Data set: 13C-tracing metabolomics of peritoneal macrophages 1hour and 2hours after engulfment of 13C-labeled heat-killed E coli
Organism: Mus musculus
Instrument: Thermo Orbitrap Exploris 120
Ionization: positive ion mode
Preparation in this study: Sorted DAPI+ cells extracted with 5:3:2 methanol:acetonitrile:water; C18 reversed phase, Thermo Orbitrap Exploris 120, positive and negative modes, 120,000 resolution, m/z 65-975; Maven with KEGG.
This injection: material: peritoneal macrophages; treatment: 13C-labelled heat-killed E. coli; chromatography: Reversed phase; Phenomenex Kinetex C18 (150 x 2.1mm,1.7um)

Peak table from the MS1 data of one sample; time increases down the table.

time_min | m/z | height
2.11 | 103.803 | 1.2e5
2.11 | 109.299 | 1.2e5
2.11 | 700.428 | 1.1e5
2.11 | 94.161 | 1.1e5
2.11 | 736.576 | 1.1e5
2.11 | 578.273 | 1.1e5
2.11 | 744.454 | 1.0e5
2.11 | 502.280 | 9.1e4
2.11 | 452.249 | 8.5e4
2.11 | 277.096 | 8.5e4
2.11 | 537.118 | 8.4e4
2.11 | 165.076 | 8.2e4
2.11 | 271.188 | 8.1e4
2.11 | 442.171 | 7.8e4
2.11 | 510.134 | 7.7e4
2.12 | 202.078 | 1.1e6
2.12 | 144.982 | 9.1e5
2.12 | 298.347 | 8.0e5
2.12 | 458.254 | 7.4e5
2.12 | 505.181 | 3.6e5
2.12 | 517.291 | 3.1e5
2.12 | 495.152 | 2.7e5
2.12 | 555.318 | 2.4e5
2.12 | 295.190 | 2.1e5
2.12 | 529.844 | 1.9e5
2.12 | 499.281 | 1.9e5
2.12 | 515.275 | 1.6e5
2.12 | 567.318 | 1.3e5
2.12 | 465.315 | 1.1e5
2.12 | 412.342 | 1.1e5
2.12 | 690.507 | 1.1e5
2.12 | 551.857 | 9.9e4
2.12 | 335.306 | 9.9e4
2.12 | 656.401 | 9.0e4
2.12 | 573.871 | 8.0e4
2.12 | 527.367 | 6.2e5
2.12 | 135.081 | 2.1e5
2.12 | 812.673 | 1.6e5
2.12 | 762.599 | 1.3e5
2.12 | 90.008 | 8.6e4
